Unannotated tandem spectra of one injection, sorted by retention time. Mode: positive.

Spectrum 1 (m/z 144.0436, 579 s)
Peak m/z  abundance
44.926  36
97.993  129
99.018  221
112.011  144
113.021  999
125.940  82
126.035  216
128.022  77

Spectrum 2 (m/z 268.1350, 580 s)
Peak m/z  abundance
91.046  456
94.021  493
96.042  424
103.042  387
106.054  250
107.052  512
108.069  256
109.066  456
110.053  187
115.049  537
116.055  287
118.063  212
119.021  549
121.064  449
122.021  624
123.018  543
123.088  300
125.060  362
134.038  262
136.052  287
137.033  300
138.020  999
140.043  212
141.081  468
144.065  275
149.018  206
150.040  287
154.056  300
156.038  243
167.049  237
175.078  237
219.081  206
252.165  287
264.104  181
266.149  262
268.138  887

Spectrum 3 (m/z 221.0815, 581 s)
Peak m/z  abundance
91.056  131
93.057  108
94.062  323
95.007  265
97.072  117
103.051  507
104.058  181
105.064  498
107.057  204
108.072  172
110.058  108
113.032  213
114.036  271
115.048  999
116.054  259
117.054  256
118.059  195
119.048  213
121.071  204
122.099  154
124.048  122
128.043  230
129.038  96
134.052  117
135.086  297
136.076  128
139.055  588
140.054  897
141.073  102
143.073  122
147.088  99
148.101  128
166.072  105
169.072  122
177.147  224
192.062  268

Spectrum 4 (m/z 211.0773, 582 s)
Peak m/z  abundance
93.068  58
94.025  470
95.020  54
97.027  117
98.054  612
99.096  51
104.044  102
105.066  66
107.065  54
108.074  229
109.082  64
110.062  57
111.016  67
111.088  84
112.038  999
114.082  55
115.049  447
116.058  106
119.090  67
121.067  295
122.023  130
125.070  75
128.068  91
129.073  63
135.090  87
136.063  55
139.083  66
140.031  238
148.089  75
149.099  52
150.045  88
153.060  76
163.123  76
165.068  126
183.151  55
209.121  61

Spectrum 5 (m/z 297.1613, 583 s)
Peak m/z  abundance
91.047  226
95.004  409
95.059  93
97.068  149
101.000  121
103.045  127
105.050  205
107.046  118
108.052  186
112.046  109
114.026  99
115.047  143
118.039  115
119.033  115
120.072  118
122.057  102
124.072  251
137.025  158
149.100  130
154.076  115
193.112  130
253.104  140
255.099  99
259.155  115
264.113  202
267.145  96
268.098  158
270.176  105
272.242  161
277.109  133
279.146  999
280.139  580
281.080  428
282.043  288
295.048  195
295.213  99

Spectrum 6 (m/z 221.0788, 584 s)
Peak m/z  abundance
92.051  41
93.042  43
94.059  69
103.050  128
104.052  45
105.065  238
106.112  39
107.064  46
109.072  58
113.038  87
114.031  61
115.050  999
116.054  166
117.056  222
119.061  51
121.075  150
126.036  43
129.053  39
131.087  60
133.063  76
134.091  43
135.090  431
139.049  344
140.047  482
141.058  40
161.114  48
164.045  53
166.057  65
167.078  57
168.056  71
169.084  60
170.068  45
177.145  48
185.073  47
192.066  140
193.070  61

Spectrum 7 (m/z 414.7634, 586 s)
Peak m/z  abundance
103.051  379
105.066  379
118.071  406
121.036  422
136.058  438
261.109  465
270.114  502
278.116  374
280.102  572
281.136  374
282.083  454
283.104  668
284.202  401
285.106  374
289.164  438
293.108  460
294.134  572
296.091  689
298.119  497
299.073  396
314.156  663
318.150  385
336.073  390
352.131  454
354.109  561
369.150  550
371.105  491
378.150  540
379.161  433
391.123  379
395.184  727
396.178  641
397.116  828
398.129  652
412.175  999
413.157  940

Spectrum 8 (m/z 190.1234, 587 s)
Peak m/z  abundance
85.053  217
91.052  180
91.911  88
93.045  171
94.024  192
95.032  196
102.042  159
103.047  748
104.054  217
105.065  184
106.036  163
106.089  192
107.078  121
108.043  167
113.036  155
117.076  184
117.951  21
118.025  42
119.061  105
119.888  50
120.072  999
121.048  238
127.949  92
131.065  134
134.047  192
140.049  167
145.076  222
148.046  334
155.049  121

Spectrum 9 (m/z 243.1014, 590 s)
Peak m/z  abundance
91.048  80
102.040  55
103.050  999
104.048  265
105.053  42
115.051  24
116.046  285
117.051  103
118.061  297
119.064  31
120.075  30
128.044  60
129.048  43
130.060  162
131.066  28
145.077  68
170.069  38
172.083  32

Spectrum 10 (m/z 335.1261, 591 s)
Peak m/z  abundance
91.051  19
97.061  16
105.065  15
107.052  19
109.045  23
112.037  9
120.074  10
121.074  17
122.035  10
126.033  16
128.059  16
129.067  15
130.072  10
136.061  25
261.099  56
262.097  19
263.099  11
272.101  22
273.096  11
274.107  13
275.146  18
276.109  14
288.112  29
289.126  41
290.109  21
292.108  16
293.091  10
301.170  16
302.100  11
303.060  18
316.169  13
317.112  131
318.120  22
319.111  31
333.154  35
335.126  999

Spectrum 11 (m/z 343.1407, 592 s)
Peak m/z  abundance
91.043  141
97.062  103
98.017  150
105.030  296
106.045  112
107.076  230
112.082  107
113.103  118
115.057  116
119.048  201
121.017  210
130.068  144
136.052  132
255.114  141
268.104  210
280.131  107
281.105  999
282.093  219
283.112  160
285.102  128
289.152  105
295.108  189
297.097  385
298.110  167
299.131  212
306.128  226
307.099  135
308.135  331
309.149  132
314.147  205
323.105  244
324.128  231
325.094  240
326.092  173
327.115  906
341.140  337

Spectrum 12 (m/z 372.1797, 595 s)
Peak m/z  abundance
91.042  42
98.060  53
105.061  121
111.069  53
115.084  44
118.059  42
120.075  95
121.053  66
130.066  42
132.093  48
266.130  58
275.108  49
282.115  84
285.108  46
290.091  45
292.105  49
300.097  50
301.139  46
312.139  48
319.116  57
324.120  75
325.096  117
326.162  49
329.116  48
337.130  49
339.120  46
340.113  143
341.116  77
344.131  51
352.117  262
353.121  177
354.135  75
355.125  95
356.180  114
357.128  42
370.132  999

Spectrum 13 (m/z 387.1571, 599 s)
Peak m/z  abundance
91.047  751
101.054  275
103.052  258
105.067  999
106.063  256
120.071  173
121.023  158
136.058  767
144.084  196
252.102  397
253.107  154
268.087  186
269.100  194
270.144  171
273.137  152
279.097  171
288.107  190
293.121  154
299.171  192
300.115  196
301.114  188
308.108  177
310.116  271
324.139  233
339.173  160
340.148  192
341.127  169
352.106  175
356.129  160
359.181  203
367.179  166
368.158  696
369.128  243
370.134  425
372.100  137
385.199  546

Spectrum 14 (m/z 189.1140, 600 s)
Peak m/z  abundance
91.053  845
95.010  749
97.094  999
101.055  257
101.104  375
102.048  235
103.055  514
105.066  691
107.079  632
110.994  455
113.952  294
115.049  632
116.054  279
117.053  419
118.068  272
120.125  132
125.090  602
133.055  309
142.151  95
144.071  257
148.043  206

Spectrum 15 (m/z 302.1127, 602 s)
Peak m/z  abundance
95.014  21
96.044  43
103.054  197
104.049  50
110.053  25
115.051  36
119.016  30
119.064  27
120.049  47
130.067  36
136.057  22
256.094  49
257.100  61
259.122  39
267.088  25
282.097  28
284.132  21
285.105  999
286.098  180
287.095  38
288.125  21
300.148  40

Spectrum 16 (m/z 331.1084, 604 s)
Peak m/z  abundance
103.049  82
104.053  59
105.067  999
106.071  886
107.074  238
122.093  86
123.097  89
124.097  24
130.065  35
165.113  24
331.108  82

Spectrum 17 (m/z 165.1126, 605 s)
Peak m/z  abundance
103.050  236
104.053  28
105.068  999
106.070  200
122.092  31

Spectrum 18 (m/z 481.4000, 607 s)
Peak m/z  abundance
105.065  147
108.040  47
136.062  112
272.090  45
282.113  43
284.100  46
287.127  40
301.146  39
302.109  43
305.111  54
315.123  47
316.041  59
316.157  47
317.125  59
318.132  73
319.057  57
320.081  45
320.192  68
321.153  69
326.132  43
332.112  38
342.283  42
343.141  38
346.119  42
352.161  41
357.041  59
361.140  52
388.107  68
420.198  42
445.143  44
462.199  63
463.247  68
464.149  54
466.130  64
479.248  85
481.403  999

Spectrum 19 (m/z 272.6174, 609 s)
Peak m/z  abundance
91.047  244
91.122  32
92.054  126
95.043  120
103.049  167
104.052  106
105.067  85
106.070  85
110.064  999
111.060  179
116.042  115
121.075  141
130.081  26
161.131  53
189.920  85
191.025  85
227.132  103
253.105  141
254.144  144
255.108  591
256.105  273
258.074  47
263.042  50
271.075  32

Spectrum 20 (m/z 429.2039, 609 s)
Peak m/z  abundance
96.038  63
97.984  44
98.096  44
103.049  124
105.068  999
106.068  52
108.045  68
243.069  50
258.088  58
261.077  46
264.158  223
265.144  54
266.087  35
267.163  69
268.123  49
277.072  46
281.111  30
282.062  52
288.149  42
292.143  45
294.151  27
316.148  85
323.123  37
326.113  42
328.081  31
339.087  32
381.215  29
382.117  33
399.161  28
411.188  524
411.339  36
412.199  99
413.126  59
414.252  29
427.164  114
427.292  55

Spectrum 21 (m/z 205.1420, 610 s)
Peak m/z  abundance
89.025  156
103.050  601
104.027  63
105.065  999
109.028  134
115.060  134
117.050  126
124.083  123
127.977  41
129.066  108
130.054  156
131.058  200
132.002  152

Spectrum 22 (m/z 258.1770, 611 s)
Peak m/z  abundance
96.039  999
98.045  65
103.034  157
105.061  94
114.846  26
115.050  55
116.135  35
130.051  37
138.023  22
256.072  75
256.261  28

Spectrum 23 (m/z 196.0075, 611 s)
Peak m/z  abundance
91.049  63
94.992  196
100.011  196
103.048  228
105.007  38
106.027  999
107.033  297
110.978  183
127.061  228
136.040  57
178.050  202

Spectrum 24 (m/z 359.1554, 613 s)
Peak m/z  abundance
91.056  39
103.055  61
105.066  206
106.029  62
118.069  30
130.063  74
131.059  83
144.083  43
157.054  37
260.082  90
266.077  38
271.126  76
278.104  30
282.153  29
284.176  40
286.178  107
287.177  37
294.106  31
295.109  43
296.145  55
297.135  54
299.120  30
308.115  34
313.129  590
314.131  141
316.135  47
322.108  30
324.156  140
325.089  30
326.108  29
340.115  221
341.123  999
342.162  808
343.167  227
357.170  76
359.153  499

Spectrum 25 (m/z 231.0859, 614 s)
Peak m/z  abundance
101.029  419
105.088  302
107.040  247
115.045  228
118.151  31
119.159  62
120.013  228
128.049  999
129.039  697
130.060  574
132.039  154
140.052  364
155.055  228
165.069  216
166.056  160
183.031  284
211.040  222

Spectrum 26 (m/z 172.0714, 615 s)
Peak m/z  abundance
91.044  265
102.049  999
103.052  719
115.046  293
129.080  238
130.060  196
144.092  280
157.051  245

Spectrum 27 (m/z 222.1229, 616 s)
Peak m/z  abundance
91.049  107
93.058  24
94.057  21
102.040  28
103.050  999
104.053  105
105.068  192
120.078  831
121.081  66

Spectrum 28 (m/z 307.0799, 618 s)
Peak m/z  abundance
91.051  144
93.061  40
103.051  317
105.061  222
106.035  999
107.040  197
113.026  244
114.032  117
114.087  133
117.067  81
118.056  63
119.047  57
120.076  708
121.074  92
122.103  42
123.075  43
125.095  41
126.043  73
134.030  131
136.062  74
144.043  233
259.125  54
261.077  401
262.076  217
263.165  87
264.186  40
272.140  51
273.176  54
279.092  110
280.102  58
288.187  101
289.064  220
290.118  522
291.120  109
292.082  58
305.146  83

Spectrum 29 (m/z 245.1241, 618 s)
Peak m/z  abundance
91.041  241
97.064  234
98.059  475
100.027  331
101.058  324
102.041  289
103.052  999
104.065  393
105.035  344
106.063  262
108.060  262
112.091  214
115.058  407
116.057  207
118.071  310
120.084  338
121.069  193
123.022  296
124.061  344
125.061  310
126.042  420
128.056  675
129.047  344
131.115  207
132.072  269
133.067  276
138.146  186
140.051  303
141.073  324
143.065  282
163.144  310
243.132  131

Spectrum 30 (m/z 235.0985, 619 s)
Peak m/z  abundance
91.051  183
101.056  751
102.040  321
103.046  266
105.061  376
107.052  133
112.001  197
113.028  234
114.035  206
115.048  742
118.022  220
119.044  188
120.065  220
121.021  165
126.088  142
128.045  128
129.032  69
132.043  124
133.010  211
134.093  147
140.052  999
141.051  399
149.817  73
152.061  137
155.065  124
164.072  142
167.062  316
169.084  165
170.080  151
178.054  165
183.045  206
189.131  179
205.061  527
206.077  160
207.155  252
216.079  128

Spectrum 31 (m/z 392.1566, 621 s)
Peak m/z  abundance
97.070  71
103.050  198
105.067  999
106.057  85
107.066  67
117.054  80
118.060  85
120.077  93
121.026  180
122.089  61
136.057  97
149.026  62
257.089  75
258.174  68
259.182  92
260.106  64
284.075  66
298.125  71
311.140  101
312.054  164
313.069  68
314.073  89
330.161  121
331.132  125
338.107  71
345.130  87
348.141  86
356.104  69
357.122  66
358.105  76
363.113  68
364.105  65
373.176  96
375.156  131
376.159  76
390.173  346

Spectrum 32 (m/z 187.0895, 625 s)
Peak m/z  abundance
89.034  262
90.032  110
91.051  475
93.032  110
94.046  171
95.038  58
102.043  201
103.046  743
104.046  353
105.048  119
107.043  460
111.027  125
113.092  67
114.027  265
115.062  445
116.051  405
117.053  673
118.047  320
119.044  786
120.044  999
124.071  140
126.023  85
130.064  369
130.150  213
131.046  143
132.042  250
133.061  61
143.028  97
146.057  125
147.963  101
157.080  94
159.081  107
160.067  104
161.114  146
171.050  101
185.083  131

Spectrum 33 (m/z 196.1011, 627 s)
Peak m/z  abundance
90.996  46
97.035  63
98.058  46
100.072  67
103.047  101
104.055  61
106.065  264
107.057  36
108.033  91
108.107  95
109.011  99
110.049  30
117.054  179
118.064  129
122.096  42
125.053  32
135.087  162
136.074  999
137.075  251

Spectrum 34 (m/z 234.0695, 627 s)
Peak m/z  abundance
91.034  138
92.042  68
93.033  79
99.051  56
101.055  241
104.037  79
109.094  61
114.952  39
115.050  999
116.058  77
117.060  102
118.051  60
121.838  26
128.075  70
131.077  63
132.057  77
140.048  174
142.064  171
186.033  63
231.909  32

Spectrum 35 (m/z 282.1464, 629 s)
Peak m/z  abundance
101.058  129
103.049  215
105.062  704
106.061  258
107.060  255
108.051  429
110.062  229
113.010  137
116.045  120
117.052  132
118.044  183
119.029  123
121.058  180
122.052  115
123.000  137
125.069  123
128.041  126
129.042  137
130.051  209
133.038  186
134.013  143
135.058  203
136.049  266
140.034  126
147.062  166
152.034  999
163.045  300
170.048  140
195.098  157
219.112  209
263.082  830
264.084  418
265.104  312
266.126  458
267.159  123
280.111  163

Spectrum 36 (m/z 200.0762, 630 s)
Peak m/z  abundance
91.043  311
95.050  270
102.036  294
103.063  217
104.060  270
105.048  247
107.078  464
109.024  264
110.995  259
115.046  388
123.054  770
128.057  999
134.056  247
140.015  194
141.058  394
143.079  217
144.083  217

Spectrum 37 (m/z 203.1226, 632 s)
Peak m/z  abundance
89.029  23
91.047  240
92.045  21
101.036  33
102.043  75
103.052  125
105.057  105
115.051  999
116.055  318
117.059  673
118.058  59
123.075  21
127.058  33
128.051  67
130.065  22
134.060  28
142.057  21
143.070  242
144.077  679
145.078  59
146.108  22
155.067  24
169.081  40

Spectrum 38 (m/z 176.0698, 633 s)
Peak m/z  abundance
89.030  70
90.043  37
91.050  444
102.037  326
103.052  964
104.053  133
115.053  45
116.044  26
117.092  38
121.084  30
126.063  37
127.051  41
128.049  42
130.061  999
130.914  22
131.068  244
133.064  45
146.085  39

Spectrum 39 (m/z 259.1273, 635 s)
Peak m/z  abundance
64.073  37
91.046  217
92.017  55
96.037  999
100.068  98
102.042  65
103.051  181
104.038  110
105.093  52
109.058  37
114.035  67
114.088  42
115.055  238
116.083  48
117.076  42
119.065  55
126.026  45
127.055  35
128.048  128
130.061  129
131.066  74
132.056  55
132.111  49
133.077  44
133.972  35
140.049  52
142.055  37
153.051  49
154.065  226
155.070  200
181.106  91
190.097  38
190.782  61
256.110  108
257.104  211

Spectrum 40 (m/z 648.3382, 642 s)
Peak m/z  abundance
136.062  160
281.089  88
284.119  238
285.130  80
286.136  87
289.095  90
292.102  77
298.116  82
299.105  75
302.136  498
303.135  138
315.102  83
321.120  77
327.121  82
332.105  108
336.150  89
341.130  89
354.158  88
361.175  80
365.110  74
367.185  84
369.162  100
370.120  104
374.169  97
382.163  75
392.202  109
403.139  79
426.149  71
486.179  83
488.152  106
511.249  89
629.234  85
633.270  114
645.284  166
646.243  224
648.333  999

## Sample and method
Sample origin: Niallia circulans
Instrument: micrOTOF-Q II
Preparation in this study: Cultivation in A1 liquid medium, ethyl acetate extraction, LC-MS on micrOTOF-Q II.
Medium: A1 liquid medium
Material: culture extract
Extract: ethyl acetate
Project: Dataset Creation from GNPS Molcular Networking - LOTE03
Repository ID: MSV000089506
